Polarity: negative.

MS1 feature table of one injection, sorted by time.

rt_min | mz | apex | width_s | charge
8.22 | 127.876 | 7.1e0 | 4 | -
8.23 | 144.928 | 2.7e1 | 19 | -
8.23 | 511.270 | 1.3e1 | 5 | -
8.23 | 128.924 | 5.1e0 | 5 | -
8.24 | 174.883 | 2.1e1 | 4 | -
8.24 | 161.905 | 5.2e0 | 5 | -
8.24 | 172.873 | 1.2e1 | 7 | -
8.24 | 125.874 | 6.5e0 | 7 | -
8.25 | 517.105 | 7.1e0 | 5 | -
8.26 | 100.937 | 3.8e1 | 4 | -
8.26 | 173.875 | 1.5e1 | 7 | -
8.26 | 178.984 | 1.1e1 | 4 | -
8.27 | 174.874 | 1.9e1 | 5 | -
8.28 | 135.908 | 6.1e0 | 4 | -
8.30 | 262.862 | 1.4e1 | 8 | -
8.30 | 183.017 | 1.8e1 | 12 | -
8.32 | 146.941 | 2.1e1 | 16 | -
8.32 | 199.867 | 1.0e1 | 4 | -
8.33 | 118.996 | 9.1e0 | 5 | -
8.34 | 145.934 | 2.2e1 | 26 | -
8.34 | 174.880 | 2.1e1 | 4 | -
8.34 | 103.925 | 1.9e1 | 8 | -
8.34 | 218.874 | 1.6e1 | 3 | -
8.35 | 125.931 | 2.8e1 | 18 | -
8.37 | 187.982 | 6.1e0 | 6 | -
8.38 | 134.988 | 1.3e1 | 3 | -
8.38 | 134.899 | 1.2e1 | 6 | -
8.40 | 262.862 | 1.6e1 | 6 | -
8.41 | 218.867 | 1.3e1 | 5 | -
8.41 | 199.859 | 1.2e1 | 7 | -
8.43 | 144.926 | 3.3e1 | 12 | -
8.43 | 469.783 | 8.1e0 | 6 | -
8.43 | 128.929 | 5.1e0 | 6 | -
8.44 | 114.940 | 1.3e1 | 4 | -
8.44 | 151.929 | 6.1e0 | 3 | -
8.44 | 118.990 | 6.1e0 | 3 | -
8.45 | 145.932 | 2.4e1 | 7 | -
8.45 | 223.040 | 6.3e0 | 4 | -
8.46 | 173.875 | 2.0e1 | 9 | -
8.47 | 134.899 | 1.6e1 | 5 | -
8.47 | 187.978 | 7.1e0 | 3 | -
8.48 | 135.903 | 1.0e1 | 4 | -
8.49 | 126.936 | 8.1e0 | 7 | -
8.51 | 146.889 | 7.1e0 | 6 | -
8.51 | 128.934 | 5.1e0 | 6 | -
8.52 | 229.028 | 6.1e0 | 9 | -
8.52 | 130.894 | 6.1e0 | 5 | -
8.53 | 118.937 | 1.5e1 | 4 | -
8.53 | 114.939 | 1.3e1 | 3 | -
8.54 | 144.930 | 3.4e1 | 5 | -
8.54 | 183.017 | 1.8e1 | 6 | -
8.54 | 112.989 | 9.1e0 | 10 | -
8.54 | 188.859 | 6.0e0 | 4 | -
8.56 | 117.933 | 2.8e1 | 3 | -
8.57 | 102.952 | 3.9e1 | 36 | -
8.57 | 187.974 | 7.5e0 | 5 | -
8.57 | 206.975 | 2.8e1 | 7 | -
8.57 | 125.935 | 2.2e1 | 4 | -
8.57 | 162.986 | 1.1e1 | 4 | -
8.57 | 165.898 | 6.8e0 | 4 | -
8.59 | 144.923 | 2.8e1 | 5 | -
8.60 | 103.923 | 2.2e1 | 16 | -
8.61 | 102.954 | 2.3e1 | 3 | -
8.62 | 110.949 | 5.1e0 | 5 | -
8.63 | 145.930 | 2.5e1 | 4 | -
8.63 | 134.993 | 1.8e1 | 5 | -
8.64 | 577.121 | 8.1e0 | 5 | -
8.67 | 118.995 | 1.0e1 | 8 | -
8.67 | 235.930 | 7.1e0 | 5 | -
8.67 | 104.929 | 5.1e0 | 11 | -
8.68 | 127.874 | 8.1e0 | 5 | -
8.70 | 206.978 | 2.7e1 | 4 | -
8.70 | 178.982 | 1.5e1 | 6 | -
8.71 | 144.927 | 2.8e1 | 8 | -
8.71 | 217.867 | 1.3e1 | 5 | -
8.71 | 134.899 | 1.0e1 | 9 | -
8.73 | 190.928 | 1.4e1 | 7 | -
8.73 | 128.931 | 6.2e0 | 4 | -
8.74 | 576.144 | 8.1e0 | 5 | -
8.74 | 162.986 | 1.8e1 | 15 | -
8.77 | 172.876 | 1.1e1 | 4 | -
8.77 | 126.937 | 5.1e0 | 3 | -
8.79 | 135.907 | 1.0e1 | 9 | -
8.82 | 125.929 | 2.3e1 | 5 | -
8.82 | 114.936 | 1.5e1 | 7 | -
8.82 | 187.984 | 9.1e0 | 6 | -
8.82 | 112.984 | 8.1e0 | 2 | -
8.85 | 125.877 | 9.1e0 | 4 | -
8.86 | 188.858 | 1.0e1 | 4 | -
8.86 | 118.996 | 9.1e0 | 10 | -
8.88 | 206.975 | 3.8e1 | 17 | -
8.88 | 114.942 | 1.9e1 | 4 | -
8.88 | 183.016 | 1.5e1 | 7 | -
8.90 | 352.862 | 1.4e1 | 6 | -
8.90 | 129.932 | 6.1e0 | 7 | -
8.90 | 187.979 | 6.1e0 | 6 | -
8.92 | 145.934 | 2.8e1 | 17 | -
8.92 | 173.875 | 2.3e1 | 7 | -
8.95 | 146.942 | 2.4e1 | 7 | -
8.95 | 154.943 | 9.2e0 | 6 | -
8.95 | 678.039 | 1.2e1 | 3 | 1
8.95 | 235.929 | 8.1e0 | 3 | -
8.96 | 647.027 | 2.8e1 | 6 | -
8.96 | 556.024 | 1.6e1 | 7 | -
8.96 | 693.356 | 1.0e1 | 4 | -
8.96 | 122.897 | 6.1e0 | 4 | -
8.97 | 528.103 | 2.0e1 | 3 | -
8.98 | 520.055 | 6.1e0 | 7 | -
9.00 | 135.909 | 8.7e0 | 4 | -
9.01 | 198.865 | 6.1e0 | 4 | -
9.01 | 113.926 | 9.1e0 | 5 | -
9.02 | 532.095 | 8.1e0 | 3 | -
9.03 | 162.986 | 1.4e1 | 5 | -
9.03 | 113.933 | 7.1e0 | 4 | -
9.04 | 101.940 | 2.0e1 | 2 | -
9.05 | 114.939 | 2.1e1 | 6 | -
9.05 | 217.863 | 1.4e1 | 6 | -
9.05 | 262.853 | 9.8e0 | 2 | -
9.06 | 134.988 | 1.5e1 | 11 | -
9.06 | 647.004 | 1.4e1 | 5 | -
9.07 | 556.008 | 1.7e1 | 3 | -
9.07 | 235.937 | 8.1e0 | 5 | -
9.07 | 142.935 | 6.1e0 | 8 | -
9.09 | 145.932 | 2.5e1 | 4 | -
9.09 | 112.988 | 1.0e1 | 11 | -
9.09 | 352.850 | 8.6e0 | 3 | -
9.10 | 293.182 | 3.1e1 | 8 | -
9.10 | 647.024 | 1.4e1 | 5 | -
9.10 | 178.979 | 1.2e1 | 5 | -
9.11 | 236.108 | 6.3e1 | 10 | -
9.12 | 221.157 | 3.1e1 | 7 | -
9.12 | 118.931 | 2.2e1 | 4 | -
9.12 | 134.896 | 1.8e1 | 20 | -
9.12 | 113.937 | 7.1e0 | 5 | -
9.12 | 393.107 | 6.1e0 | 4 | -
9.13 | 117.931 | 3.4e1 | 25 | -
9.13 | 101.937 | 1.7e1 | 5 | -
9.14 | 206.975 | 2.5e1 | 3 | -
9.14 | 532.104 | 1.2e1 | 6 | -
9.14 | 199.853 | 1.2e1 | 5 | -
9.14 | 174.884 | 1.2e1 | 3 | -
9.14 | 657.012 | 5.4e0 | 4 | -
9.15 | 137.012 | 4.4e1 | 16 | -
9.15 | 190.928 | 1.5e1 | 7 | -
9.16 | 173.932 | 6.8e0 | 4 | -
9.17 | 676.020 | 9.1e0 | 7 | -
9.18 | 171.937 | 1.2e1 | 4 | -
9.18 | 294.187 | 6.1e0 | 4 | -
9.19 | 103.922 | 1.5e1 | 5 | -
9.19 | 118.996 | 1.3e1 | 21 | -
9.19 | 237.118 | 8.1e0 | 4 | -
9.19 | 200.864 | 8.1e0 | 6 | -
9.20 | 236.110 | 4.7e1 | 13 | -
9.20 | 368.984 | 2.3e1 | 7 | -
9.20 | 127.936 | 1.0e1 | 13 | -
9.21 | 118.929 | 1.2e1 | 6 | -
9.22 | 145.932 | 2.4e1 | 3 | -
9.22 | 556.023 | 1.0e1 | 6 | -
9.23 | 178.981 | 1.6e1 | 5 | -
9.23 | 134.995 | 1.4e1 | 4 | -
9.23 | 101.940 | 2.1e1 | 3 | -
9.24 | 511.100 | 1.1e1 | 6 | -
9.25 | 648.334 | 7.1e0 | 5 | -
9.26 | 102.951 | 3.8e1 | 28 | -
9.26 | 134.900 | 1.5e1 | 6 | -
9.27 | 218.873 | 1.9e1 | 4 | -
9.27 | 528.101 | 9.1e0 | 3 | -
9.28 | 172.867 | 1.4e1 | 6 | -
9.28 | 352.854 | 9.1e0 | 3 | -
9.28 | 393.105 | 7.1e0 | 4 | -
9.29 | 145.931 | 2.4e1 | 4 | -
9.29 | 183.018 | 1.6e1 | 8 | -
9.29 | 511.092 | 9.1e0 | 6 | -
9.30 | 647.033 | 1.6e1 | 3 | -
9.30 | 103.924 | 1.5e1 | 6 | -
9.31 | 174.881 | 2.1e1 | 8 | -
9.31 | 368.979 | 1.8e1 | 6 | -
9.32 | 144.927 | 3.7e1 | 14 | -
9.32 | 173.875 | 2.2e1 | 18 | -
9.32 | 150.925 | 6.1e0 | 2 | -
9.33 | 103.920 | 1.5e1 | 3 | -
9.33 | 216.859 | 9.1e0 | 4 | -
9.34 | 125.932 | 3.1e1 | 44 | -
9.34 | 190.929 | 1.7e1 | 13 | -
9.34 | 272.791 | 1.1e1 | 4 | -
9.34 | 112.984 | 8.9e0 | 7 | -
9.35 | 134.991 | 1.6e1 | 10 | -
9.36 | 135.909 | 8.6e0 | 6 | -
9.37 | 174.886 | 1.0e1 | 4 | -
9.38 | 134.896 | 1.1e1 | 4 | -
9.39 | 117.931 | 3.4e1 | 11 | -
9.39 | 163.907 | 6.1e0 | 5 | -
9.39 | 144.929 | 3.4e1 | 4 | -
9.39 | 162.986 | 1.8e1 | 6 | -
9.39 | 114.942 | 1.7e1 | 14 | -
9.39 | 287.789 | 6.1e0 | 3 | -
9.40 | 137.011 | 4.1e1 | 13 | -
9.40 | 101.938 | 2.6e1 | 5 | -
9.42 | 262.862 | 1.3e1 | 8 | -
9.42 | 199.850 | 1.3e1 | 4 | -
